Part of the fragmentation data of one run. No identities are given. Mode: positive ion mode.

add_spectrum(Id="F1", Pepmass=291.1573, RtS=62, peak_list=[
    (261.098,999),
    (262.099,733),
    (247.114,651),
    (232.097,562),
    (123.064,466),
    (230.115,459),
    (213.026,407),
    (188.073,392),
    (200.106,392),
    (233.103,392),
    (201.111,385),
    (259.119,385),
    (182.087,377),
    (175.042,370),
    (110.056,363),
    (192.083,348),
    (240.908,348),
    (158.978,333),
    (235.043,333),
    (219.902,326),
    (231.119,326),
    (168.927,318),
    (275.113,318),
    (277.032,318),
    (186.095,303),
    (257.105,303),
    (276.043,303),
    (244.998,296),
    (249.154,296),
    (278.773,289),
    (229.103,259),
    (275.762,259),
    (246.117,237)
])

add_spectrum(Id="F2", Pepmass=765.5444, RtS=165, peak_list=[
    (546.362,999),
    (434.308,709),
    (416.300,441),
    (704.460,441),
    (184.070,421),
    (547.368,382),
    (607.409,380),
    (592.405,358),
    (435.315,336),
    (705.454,268),
    (130.124,244),
    (761.592,242),
    (462.304,224),
    (444.289,195),
    (398.291,169),
    (608.420,167),
    (687.358,154),
    (436.308,141),
    (158.151,136),
    (436.339,136),
    (186.147,132),
    (277.042,130),
    (470.714,130),
    (401.160,125),
    (660.917,125),
    (157.140,123),
    (161.024,123),
    (186.082,123),
    (208.024,123),
    (541.920,123),
    (185.076,121),
    (391.850,121),
    (528.352,121),
    (414.275,118),
    (643.203,118),
    (163.078,116)
])

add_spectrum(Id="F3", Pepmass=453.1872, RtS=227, peak_list=[
    (242.926,999),
    (448.137,812),
    (451.305,787),
    (432.756,774),
    (385.403,675),
    (416.189,662),
    (375.905,637),
    (95.124,625),
    (391.850,625),
    (413.271,625),
    (105.067,612),
    (314.220,612),
    (359.240,600),
    (400.144,600),
    (414.271,562),
    (382.277,550),
    (414.984,550),
    (174.038,537),
    (323.220,525),
    (404.886,525),
    (304.319,512),
    (296.297,500),
    (442.373,487),
    (241.236,462),
    (258.192,462),
    (275.039,462),
    (398.423,462),
    (353.881,449),
    (450.363,449),
    (184.076,437),
    (411.247,424)
])

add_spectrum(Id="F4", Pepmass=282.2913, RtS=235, peak_list=[
    (264.264,999),
    (223.941,722),
    (109.104,691),
    (167.101,680),
    (265.251,669),
    (258.985,659),
    (159.181,648),
    (258.073,616),
    (266.290,616),
    (100.928,606),
    (280.074,595),
    (161.127,553),
    (167.083,542),
    (240.072,531),
    (119.072,521),
    (190.114,521),
    (194.190,521),
    (252.270,521),
    (263.231,521),
    (266.927,521),
    (244.986,510),
    (250.252,510),
    (199.983,500),
    (245.148,500),
    (141.956,489),
    (177.997,489),
    (166.074,478),
    (225.110,457),
    (260.983,446),
    (180.026,425),
    (158.908,393),
    (211.236,383),
    (244.936,383),
    (133.103,372),
    (152.145,372),
    (247.237,372)
])

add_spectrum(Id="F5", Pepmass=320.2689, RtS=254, peak_list=[
    (318.240,999),
    (295.978,546),
    (213.910,527),
    (238.795,509),
    (317.289,509),
    (174.903,500),
    (143.990,481),
    (215.885,472),
    (171.189,453),
    (101.004,444),
    (255.892,444),
    (171.054,426),
    (250.211,416),
    (179.967,407),
    (189.161,370),
    (190.955,342),
    (281.260,342)
])

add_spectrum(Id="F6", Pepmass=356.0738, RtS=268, peak_list=[
    (155.017,999),
    (315.290,918),
    (346.309,864),
    (188.011,851),
    (297.040,823),
    (189.934,783),
    (233.871,729),
    (300.114,715),
    (129.067,675),
    (271.169,675),
    (311.026,675),
    (334.081,675),
    (240.881,661),
    (265.249,661),
    (278.083,661),
    (259.042,607),
    (214.140,594),
    (274.073,594),
    (306.719,594),
    (327.185,594),
    (331.713,594),
    (165.979,580),
    (287.194,580),
    (303.116,580),
    (191.896,567),
    (213.073,567),
    (336.068,567),
    (320.016,553)
])

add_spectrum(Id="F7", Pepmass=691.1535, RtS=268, peak_list=[
    (356.057,999),
    (358.054,613),
    (357.061,172),
    (360.052,88),
    (359.057,86),
    (301.349,14),
    (492.164,14),
    (326.314,14),
    (355.942,14),
    (226.252,13),
    (363.685,13),
    (433.749,13),
    (265.272,13),
    (346.039,12),
    (283.916,12),
    (302.323,12),
    (361.056,12),
    (293.785,12),
    (280.953,11),
    (319.956,11),
    (374.065,11),
    (661.756,11),
    (227.931,11),
    (337.152,11),
    (235.975,11),
    (357.671,11),
    (159.169,11),
    (306.012,11),
    (355.207,11),
    (375.072,11),
    (451.250,11),
    (122.065,10),
    (184.071,10),
    (238.930,10),
    (324.115,10),
    (354.712,10)
])

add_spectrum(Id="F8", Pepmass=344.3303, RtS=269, peak_list=[
    (300.290,999),
    (282.280,941),
    (270.274,311),
    (283.276,302),
    (326.320,297),
    (212.835,288),
    (302.299,280),
    (327.206,262),
    (133.084,257),
    (334.112,253),
    (203.146,244),
    (284.926,244),
    (286.958,240),
    (302.137,226),
    (226.965,222),
    (301.290,222),
    (264.272,213),
    (328.027,213),
    (222.230,204),
    (248.872,204),
    (274.957,195),
    (219.089,191),
    (145.116,186),
    (280.300,186),
    (251.904,178),
    (255.275,173),
    (256.150,169),
    (286.234,160),
    (211.201,155)
])

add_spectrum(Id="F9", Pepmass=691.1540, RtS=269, peak_list=[
    (356.057,999),
    (358.055,749),
    (357.060,260),
    (359.059,196),
    (360.054,140),
    (361.058,41),
    (350.692,17),
    (355.957,15),
    (360.111,14),
    (180.785,12),
    (321.870,12),
    (612.562,12),
    (664.769,11),
    (374.069,11),
    (375.851,11),
    (101.056,11),
    (356.989,11),
    (118.844,11),
    (161.077,10),
    (235.233,10),
    (376.076,10),
    (596.853,10),
    (117.842,10),
    (226.198,10),
    (284.281,10),
    (260.916,10),
    (282.236,10)
])

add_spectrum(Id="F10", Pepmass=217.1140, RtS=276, peak_list=[
    (182.960,999),
    (97.133,911),
    (150.969,823),
    (176.929,779),
    (132.092,720),
    (187.074,720),
    (174.971,661),
    (141.932,647),
    (213.038,647),
    (215.052,647),
    (215.152,647),
    (190.123,632),
    (133.091,602),
    (210.058,602)
])

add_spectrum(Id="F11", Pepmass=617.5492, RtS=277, peak_list=[
    (320.254,999),
    (321.259,197),
    (320.307,179),
    (281.153,101),
    (239.906,80),
    (411.821,80),
    (410.844,76),
    (515.761,76),
    (276.036,71),
    (288.034,69),
    (417.696,67),
    (479.195,67),
    (321.167,63),
    (419.181,63),
    (219.059,62),
    (614.109,62),
    (373.144,60),
    (517.294,60),
    (316.223,56),
    (266.865,53),
    (569.290,53),
    (256.092,52),
    (318.257,52),
    (615.317,50),
    (462.185,49),
    (570.743,49),
    (573.741,49)
])

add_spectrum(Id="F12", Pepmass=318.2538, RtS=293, peak_list=[
    (246.962,999),
    (218.959,896),
    (175.011,881),
    (234.124,881),
    (261.070,867),
    (277.244,867),
    (208.941,808),
    (225.890,808),
    (185.117,793),
    (306.802,793),
    (279.056,764),
    (304.997,764),
    (187.164,749),
    (192.953,749),
    (316.184,735),
    (132.986,705),
    (300.097,705),
    (166.033,690),
    (179.109,690),
    (180.948,676),
    (109.100,661),
    (272.790,661),
    (293.901,661),
    (167.011,646),
    (256.895,646),
    (316.225,646),
    (280.240,632),
    (248.901,617),
    (254.881,617),
    (187.891,602),
    (280.840,573)
])

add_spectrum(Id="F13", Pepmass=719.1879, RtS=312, peak_list=[
    (370.073,999),
    (372.070,734),
    (371.079,303),
    (374.069,144),
    (373.069,89),
    (184.071,71),
    (476.829,55),
    (541.781,52),
    (205.196,51),
    (650.946,51),
    (158.960,50),
    (498.011,50),
    (165.813,49),
    (147.115,48),
    (528.380,48),
    (168.849,47),
    (373.759,47),
    (651.672,47),
    (232.832,44),
    (525.211,44),
    (619.336,44),
    (695.929,43),
    (318.241,42),
    (253.074,40),
    (346.987,40),
    (375.068,39),
    (542.656,36),
    (602.353,36),
    (716.425,36),
    (370.896,35),
    (496.339,35),
    (101.138,34),
    (533.652,33)
])

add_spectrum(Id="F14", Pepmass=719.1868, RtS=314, peak_list=[
    (370.073,999),
    (372.071,705),
    (371.076,339),
    (374.070,246),
    (184.072,152),
    (373.075,134),
    (318.239,95),
    (104.111,91),
    (229.824,82),
    (375.065,68),
    (195.118,66),
    (370.675,66),
    (369.181,65),
    (376.086,65),
    (278.319,58),
    (330.970,57),
    (368.768,57),
    (578.880,56),
    (213.858,55),
    (299.339,53),
    (350.167,53),
    (601.718,52),
    (628.789,52),
    (587.741,51),
    (680.029,51),
    (319.248,50),
    (705.978,49),
    (293.741,47),
    (316.665,47),
    (416.883,47),
    (423.858,47),
    (495.023,47),
    (520.843,47),
    (670.820,47),
    (551.091,46),
    (313.135,45)
])

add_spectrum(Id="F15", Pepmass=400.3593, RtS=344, peak_list=[
    (321.208,999),
    (339.219,738),
    (313.206,624),
    (341.269,598),
    (299.154,585),
    (303.924,458),
    (188.134,420),
    (297.366,414),
    (322.211,407),
    (353.989,401),
    (243.093,388),
    (398.196,382),
    (129.988,375),
    (378.780,375),
    (169.100,363),
    (199.071,363),
    (231.083,363),
    (388.278,363),
    (249.111,356),
    (129.087,350),
    (144.101,350),
    (323.196,344),
    (341.212,344),
    (349.820,344),
    (357.858,337),
    (226.186,331),
    (394.971,331),
    (125.001,325),
    (334.880,325),
    (340.400,318),
    (352.885,318),
    (357.230,318),
    (363.097,318),
    (366.422,318),
    (317.002,312),
    (387.784,305)
])

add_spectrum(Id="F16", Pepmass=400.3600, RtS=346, peak_list=[
    (339.224,999),
    (295.192,810),
    (332.862,788),
    (187.063,710),
    (379.865,710),
    (321.207,688),
    (330.778,677),
    (398.127,655),
    (194.976,644),
    (325.876,633),
    (144.097,610),
    (143.008,599),
    (397.807,599),
    (224.061,588),
    (394.299,588),
    (217.774,577),
    (307.862,577),
    (393.320,566),
    (262.918,555),
    (244.992,544),
    (397.891,533),
    (331.216,522),
    (149.132,511),
    (173.996,511),
    (313.200,511),
    (337.927,511),
    (317.197,500),
    (322.216,500),
    (358.830,500),
    (385.152,500),
    (215.093,488),
    (258.035,488),
    (341.273,488),
    (366.853,488),
    (373.194,488),
    (249.224,477)
])

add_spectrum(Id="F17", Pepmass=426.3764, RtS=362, peak_list=[
    (343.190,999),
    (321.171,811),
    (131.088,733),
    (247.256,733),
    (383.394,722),
    (386.753,711),
    (357.923,666),
    (395.181,666),
    (321.218,655),
    (361.210,644),
    (367.288,644),
    (402.201,644),
    (389.195,633),
    (392.915,633),
    (295.194,622),
    (384.195,622),
    (364.244,600),
    (399.273,600),
    (210.078,588),
    (249.991,588),
    (347.206,588),
    (369.246,588),
    (395.764,566),
    (424.805,566),
    (339.040,555),
    (339.249,522),
    (365.007,489),
    (109.094,478),
    (115.952,478),
    (311.227,478),
    (316.198,478),
    (339.223,478),
    (345.033,478),
    (419.263,478),
    (181.192,466),
    (331.212,466)
])

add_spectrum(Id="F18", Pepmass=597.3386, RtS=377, peak_list=[
    (595.382,999),
    (383.807,96),
    (322.062,87),
    (355.769,80),
    (320.255,79),
    (409.209,79),
    (490.598,79),
    (321.281,76),
    (301.138,75),
    (184.084,74),
    (317.133,72),
    (471.759,72),
    (532.618,72),
    (551.016,72),
    (396.309,71),
    (318.239,69),
    (155.178,68),
    (513.766,68),
    (361.958,67),
    (436.187,65),
    (569.964,64),
    (589.502,64),
    (254.059,62),
    (467.891,62),
    (322.273,61),
    (448.718,61),
    (470.175,61),
    (480.214,61),
    (442.841,60),
    (539.408,60),
    (548.441,60),
    (227.198,55),
    (302.138,55),
    (319.180,55),
    (567.056,55),
    (249.909,54)
])

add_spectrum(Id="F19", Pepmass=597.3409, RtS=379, peak_list=[
    (595.378,999),
    (375.966,66),
    (227.204,61),
    (320.262,59),
    (478.324,58),
    (374.791,57),
    (497.110,55),
    (539.389,54),
    (567.719,53),
    (435.184,51),
    (200.098,49),
    (263.093,49),
    (465.175,49),
    (502.840,45),
    (181.033,44),
    (436.180,44),
    (550.857,44),
    (594.357,44),
    (559.746,43),
    (574.585,43),
    (331.173,42),
    (243.115,41),
    (185.149,40),
    (415.969,40),
    (440.408,40),
    (156.069,40),
    (504.769,40),
    (206.781,39),
    (442.389,39),
    (500.843,39),
    (257.141,38),
    (468.420,38),
    (210.104,37),
    (307.074,37),
    (308.047,37),
    (570.301,37)
])

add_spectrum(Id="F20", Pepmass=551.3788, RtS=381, peak_list=[
    (465.247,999),
    (295.192,429),
    (425.219,384),
    (387.248,378),
    (387.276,378),
    (413.037,359),
    (262.009,346),
    (406.725,346),
    (385.258,340),
    (549.403,340),
    (500.078,333),
    (440.091,327),
    (506.742,327),
    (548.348,320),
    (145.980,314),
    (171.056,314),
    (127.043,301),
    (400.785,301),
    (548.395,301),
    (478.333,295),
    (215.087,288),
    (328.074,288),
    (528.828,288),
    (271.160,282),
    (359.222,282),
    (435.213,282),
    (512.905,269),
    (393.222,263),
    (549.686,263),
    (128.115,250),
    (473.732,250),
    (404.238,237),
    (414.182,237),
    (530.366,237),
    (357.746,231),
    (478.781,231)
])

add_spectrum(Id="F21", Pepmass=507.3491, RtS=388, peak_list=[
    (221.098,999),
    (111.039,969),
    (278.903,954),
    (258.108,924),
    (505.327,909),
    (177.001,880),
    (184.073,864),
    (137.003,849),
    (479.316,835),
    (295.200,760),
    (422.818,745),
    (488.375,745),
    (133.084,730),
    (164.032,730),
    (313.043,730),
    (341.244,730),
    (388.196,730),
    (468.816,730),
    (321.207,715),
    (354.813,715),
    (178.117,686),
    (371.167,686),
    (498.699,686),
    (504.290,686),
    (137.045,671),
    (248.922,671),
    (335.233,671),
    (420.779,671),
    (437.249,671),
    (293.171,656),
    (365.881,656),
    (465.020,656),
    (469.182,656),
    (475.443,641),
    (226.949,626),
    (253.130,626)
])

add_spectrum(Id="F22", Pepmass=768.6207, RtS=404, peak_list=[
    (184.071,999),
    (551.502,146),
    (749.945,139),
    (363.686,135),
    (146.980,122),
    (203.180,118),
    (767.007,118),
    (113.981,116),
    (159.870,116),
    (577.529,114),
    (105.014,109),
    (559.779,107),
    (185.087,105),
    (158.194,103),
    (164.989,103),
    (647.362,103),
    (666.278,103),
    (449.278,101),
    (483.812,101),
    (604.493,101),
    (599.495,99),
    (165.009,96),
    (481.178,96),
    (700.986,96),
    (766.555,96),
    (167.073,94),
    (335.262,94),
    (470.054,94),
    (717.724,94),
    (620.326,92),
    (760.590,92),
    (419.254,90),
    (640.265,90),
    (686.821,90),
    (543.282,88),
    (239.235,86)
])

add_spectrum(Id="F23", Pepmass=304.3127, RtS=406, peak_list=[
    (158.980,999),
    (302.135,987),
    (128.031,811),
    (233.938,776),
    (198.032,741),
    (150.859,694),
    (252.732,658),
    (239.924,647),
    (261.147,635),
    (260.119,623),
    (277.049,623),
    (255.214,611),
    (186.133,576),
    (198.873,564),
    (129.039,552),
    (280.867,552),
    (302.237,552),
    (291.681,541),
    (210.944,529),
    (115.056,517),
    (187.891,517),
    (263.212,517),
    (196.998,494),
    (264.074,494),
    (286.914,470),
    (258.102,458),
    (289.145,458),
    (131.086,435),
    (262.957,423)
])

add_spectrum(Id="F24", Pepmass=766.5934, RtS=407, peak_list=[
    (184.072,999),
    (762.586,254),
    (763.594,146),
    (601.830,119),
    (547.771,115),
    (640.246,114),
    (370.991,108),
    (566.895,108),
    (749.483,108),
    (311.246,106),
    (438.231,106),
    (158.963,100),
    (125.001,98),
    (185.077,98),
    (361.283,96),
    (584.504,96),
    (309.855,94),
    (763.309,92),
    (147.074,90),
    (478.332,90),
    (577.518,89),
    (701.724,89),
    (764.599,87),
    (134.087,85),
    (184.863,85),
    (335.834,85),
    (563.499,85),
    (698.476,85),
    (415.215,83),
    (186.079,81),
    (479.334,79),
    (691.140,77),
    (697.451,77),
    (625.769,75),
    (551.507,73),
    (757.551,73)
])

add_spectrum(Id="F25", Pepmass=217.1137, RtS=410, peak_list=[
    (119.081,999),
    (215.136,894),
    (106.102,876),
    (101.950,859),
    (205.079,824),
    (153.103,754),
    (187.047,736),
    (206.175,736),
    (175.991,666)
])

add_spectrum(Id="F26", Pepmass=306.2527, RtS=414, peak_list=[
    (304.298,999),
    (252.037,98),
    (172.865,92),
    (112.999,89),
    (159.191,85),
    (183.793,82),
    (275.036,82),
    (245.878,77),
    (277.036,76),
    (204.894,73),
    (160.971,70),
    (230.219,68),
    (304.257,65),
    (149.027,64),
    (244.921,64),
    (262.849,64),
    (246.096,63),
    (145.860,61),
    (163.004,61),
    (242.105,61),
    (116.866,58),
    (285.020,58),
    (291.237,58),
    (223.983,55),
    (262.919,55),
    (287.231,54),
    (303.820,52)
])

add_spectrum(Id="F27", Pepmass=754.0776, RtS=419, peak_list=[
    (551.507,999),
    (184.073,923),
    (573.480,792),
    (697.467,745),
    (574.487,511),
    (146.981,364),
    (478.325,364),
    (698.481,304),
    (552.503,249),
    (553.509,210),
    (734.570,184),
    (239.238,163),
    (750.518,157),
    (622.926,150),
    (652.978,144),
    (652.414,142),
    (675.513,142),
    (419.249,139),
    (549.500,136),
    (670.697,136),
    (577.511,134),
    (697.609,131),
    (389.326,129),
    (164.989,126),
    (337.270,126),
    (467.272,126),
    (575.502,123),
    (321.295,121),
    (752.525,118),
    (377.005,115),
    (625.929,115),
    (752.296,115),
    (147.987,113),
    (391.299,113),
    (389.295,110),
    (587.813,110)
])

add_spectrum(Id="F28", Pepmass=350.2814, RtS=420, peak_list=[
    (304.258,999),
    (194.109,559),
    (269.113,418),
    (308.222,411),
    (165.112,404),
    (317.285,368),
    (309.196,340),
    (348.285,340),
    (303.868,333),
    (151.094,326),
    (307.203,326),
    (290.908,319),
    (323.324,312),
    (335.292,290),
    (344.225,290),
    (152.101,283),
    (196.992,276),
    (303.227,276),
    (328.958,269),
    (340.951,269),
    (348.230,269),
    (246.037,255),
    (280.127,255),
    (333.284,248)
])

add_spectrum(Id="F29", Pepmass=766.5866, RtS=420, peak_list=[
    (184.072,999),
    (762.578,320),
    (185.075,285),
    (763.598,230),
    (478.326,219),
    (186.076,197),
    (760.579,153),
    (757.547,145),
    (146.110,131),
    (368.814,127),
    (498.815,125),
    (437.225,123),
    (740.675,123),
    (337.271,120),
    (359.200,120),
    (762.464,120),
    (560.863,118),
    (764.806,118),
    (407.324,116),
    (408.107,116),
    (504.367,116),
    (351.169,114),
    (485.167,114),
    (535.856,114),
    (617.382,114),
    (98.983,107),
    (105.938,107),
    (394.245,107),
    (510.318,107),
    (580.236,107),
    (689.703,105),
    (708.507,105),
    (604.734,103),
    (552.512,101),
    (611.091,101),
    (585.500,99)
])

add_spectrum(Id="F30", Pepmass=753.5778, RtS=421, peak_list=[
    (146.982,999),
    (573.486,773),
    (697.470,697),
    (184.073,590),
    (239.238,412),
    (551.494,397),
    (478.332,315),
    (390.306,241),
    (574.489,238),
    (552.499,220),
    (723.493,211),
    (450.891,208),
    (479.332,192),
    (472.975,189),
    (698.480,189),
    (379.861,186),
    (575.650,174),
    (442.360,171),
    (350.174,159),
    (425.096,159),
    (441.248,159),
    (289.928,156),
    (688.042,153),
    (665.005,150),
    (500.328,147),
    (743.515,147),
    (389.307,144),
    (176.840,140),
    (350.268,137),
    (366.263,137),
    (600.841,137),
    (645.097,137),
    (262.000,134),
    (323.174,131),
    (501.307,131),
    (695.441,131)
])

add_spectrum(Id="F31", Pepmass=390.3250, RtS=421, peak_list=[
    (108.006,999),
    (162.946,966),
    (109.038,917),
    (371.237,917),
    (202.042,885),
    (279.010,885),
    (298.088,868),
    (319.187,868),
    (329.131,868),
    (385.388,851),
    (275.059,835),
    (348.174,835),
    (388.242,803),
    (166.061,786),
    (299.078,786),
    (338.202,737),
    (360.725,721),
    (313.209,705),
    (319.896,705),
    (332.217,705),
    (359.898,705),
    (138.128,671),
    (199.087,671),
    (335.215,655),
    (388.138,655),
    (227.010,639),
    (375.211,639),
    (317.201,606),
    (383.242,606)
])

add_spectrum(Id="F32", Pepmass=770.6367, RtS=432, peak_list=[
    (184.073,999),
    (768.575,234),
    (185.076,230),
    (146.978,149),
    (441.248,124),
    (158.139,118),
    (767.570,116),
    (756.546,110),
    (655.986,104),
    (767.173,104),
    (125.001,102),
    (551.503,102),
    (683.442,100),
    (335.255,96),
    (372.303,94),
    (182.033,92),
    (762.623,92),
    (124.045,88),
    (239.238,88),
    (506.348,88),
    (265.243,86),
    (599.496,86),
    (304.972,84),
    (496.242,84),
    (297.106,82),
    (577.546,82),
    (749.320,82),
    (757.555,82),
    (768.656,82),
    (158.963,80),
    (758.546,79),
    (705.466,77),
    (760.589,77),
    (766.463,77),
    (311.255,75),
    (479.326,75)
])

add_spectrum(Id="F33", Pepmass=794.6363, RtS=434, peak_list=[
    (184.073,999),
    (118.975,161),
    (523.502,148),
    (752.536,148),
    (184.114,126),
    (585.981,124),
    (757.570,122),
    (573.472,118),
    (361.182,116),
    (505.346,113),
    (146.980,111),
    (485.732,111),
    (734.552,111),
    (792.503,111),
    (389.832,109),
    (328.990,107),
    (616.838,105),
    (590.749,102),
    (713.440,102),
    (732.526,102),
    (480.328,98),
    (493.232,98),
    (506.366,98),
    (328.182,96),
    (559.821,96),
    (479.321,94),
    (504.322,94),
    (130.033,92),
    (247.205,92),
    (185.077,89),
    (350.267,87),
    (764.568,87),
    (766.522,87),
    (792.629,87),
    (269.096,85),
    (337.273,85)
])

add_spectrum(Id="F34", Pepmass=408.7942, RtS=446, peak_list=[
    (313.204,999),
    (331.215,637),
    (295.193,579),
    (396.263,398),
    (314.201,348),
    (395.767,329),
    (184.071,322),
    (311.335,271),
    (405.282,250),
    (399.778,246),
    (386.767,243),
    (151.160,235),
    (387.270,235),
    (176.007,224),
    (339.224,217),
    (311.142,214),
    (397.762,214),
    (210.144,210),
    (395.878,210),
    (332.173,206),
    (337.163,206),
    (332.218,203),
    (404.786,203),
    (313.015,199),
    (297.195,195),
    (336.217,195),
    (340.224,195),
    (177.088,192),
    (305.967,192),
    (316.379,192),
    (398.252,192),
    (400.272,192),
    (296.201,188),
    (336.177,188),
    (164.019,185),
    (181.023,185)
])

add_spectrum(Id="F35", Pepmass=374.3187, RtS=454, peak_list=[
    (148.052,999),
    (180.999,886),
    (309.197,854),
    (280.217,821),
    (242.845,805),
    (372.211,790),
    (184.071,709),
    (342.886,709),
    (330.869,692),
    (265.217,677),
    (236.822,628),
    (364.654,628),
    (157.966,612),
    (346.887,612),
    (354.318,612),
    (330.120,596),
    (215.038,580),
    (312.924,580),
    (290.016,564)
])

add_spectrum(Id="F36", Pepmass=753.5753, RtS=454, peak_list=[
    (573.483,999),
    (146.982,686),
    (697.473,664),
    (184.072,506),
    (551.501,351),
    (441.238,266),
    (478.329,263),
    (574.492,245),
    (552.502,157),
    (698.484,130),
    (650.773,122),
    (433.712,113),
    (441.310,112),
    (374.300,110),
    (185.076,108),
    (442.301,106),
    (501.297,106),
    (352.176,99),
    (498.313,99),
    (532.421,99),
    (375.304,97),
    (433.169,97),
    (623.884,97),
    (699.473,97),
    (206.026,95),
    (403.210,95),
    (486.846,95),
    (734.596,95),
    (751.990,95),
    (556.348,90),
    (749.482,90),
    (571.461,88),
    (622.742,88),
    (734.331,88),
    (549.485,86),
    (146.905,85)
])

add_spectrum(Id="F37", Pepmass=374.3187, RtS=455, peak_list=[
    (294.976,999),
    (147.023,981),
    (184.987,946),
    (330.134,929),
    (372.357,894),
    (121.905,876),
    (293.308,824),
    (115.073,789),
    (178.048,789),
    (185.014,789),
    (196.864,789),
    (267.087,771),
    (175.016,736),
    (202.781,736),
    (341.307,736),
    (288.074,718),
    (318.190,701),
    (212.200,683),
    (363.306,666),
    (333.287,649),
    (371.137,649),
    (317.136,613),
    (332.145,526)
])

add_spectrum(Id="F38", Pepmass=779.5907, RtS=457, peak_list=[
    (599.498,999),
    (146.981,583),
    (723.497,581),
    (184.074,499),
    (577.524,293),
    (600.501,237),
    (504.342,208),
    (339.291,166),
    (649.512,147),
    (756.235,133),
    (120.010,129),
    (351.169,129),
    (724.498,125),
    (625.102,123),
    (378.815,120),
    (441.239,120),
    (689.451,120),
    (478.338,118),
    (601.496,118),
    (712.351,118),
    (517.131,116),
    (757.530,116),
    (455.894,114),
    (337.276,112),
    (722.422,112),
    (479.330,110),
    (363.291,106),
    (98.104,104),
    (578.526,104),
    (637.443,104),
    (775.881,102),
    (122.069,98),
    (590.527,96),
    (201.065,93),
    (459.238,93),
    (464.356,91)
])

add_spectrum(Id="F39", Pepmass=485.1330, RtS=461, peak_list=[
    (319.117,999),
    (443.240,955),
    (140.988,895),
    (300.055,895),
    (441.309,880),
    (431.445,821),
    (339.216,776),
    (391.191,761),
    (446.117,761),
    (226.941,731),
    (231.096,731),
    (302.133,716),
    (309.184,701),
    (443.302,701),
    (142.963,686),
    (483.525,686),
    (262.129,671),
    (350.901,671),
    (430.334,642),
    (443.131,642),
    (281.050,627),
    (403.366,627),
    (310.216,612),
    (297.085,597),
    (299.079,597),
    (447.223,597),
    (310.192,582),
    (232.101,567),
    (302.085,567),
    (424.805,567),
    (482.327,552),
    (227.274,537),
    (291.162,537),
    (450.135,537),
    (333.727,522),
    (373.190,522)
])

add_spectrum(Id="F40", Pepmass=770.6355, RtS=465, peak_list=[
    (184.073,999),
    (551.498,137),
    (185.077,131),
    (756.546,129),
    (146.981,102),
    (339.286,96),
    (767.059,95),
    (768.581,94),
    (757.547,91),
    (761.596,85),
    (760.585,82),
    (767.559,76),
    (697.470,72),
    (124.999,72),
    (479.336,70),
    (577.510,68),
    (335.251,63),
    (768.068,61),
    (445.292,59),
    (578.511,59),
    (487.927,57),
    (187.142,51),
    (505.339,51),
    (713.441,50),
    (147.982,48),
    (215.087,47),
    (481.283,45),
    (535.856,45),
    (124.924,44),
    (573.494,44),
    (480.350,43),
    (504.237,43),
    (599.583,43),
    (393.179,42),
    (478.322,42),
    (315.145,41)
])

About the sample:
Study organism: Homo sapiens
MS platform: maXis
Preparation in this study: Samples extracted with ethyl acetate or methanol; analysed by LC-MS/MS on a maXis qTOF instrument.
Extract: ethyl acetate
Clinical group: cystic fibrosis
Project: Lung cysticFibrosis tandemMS
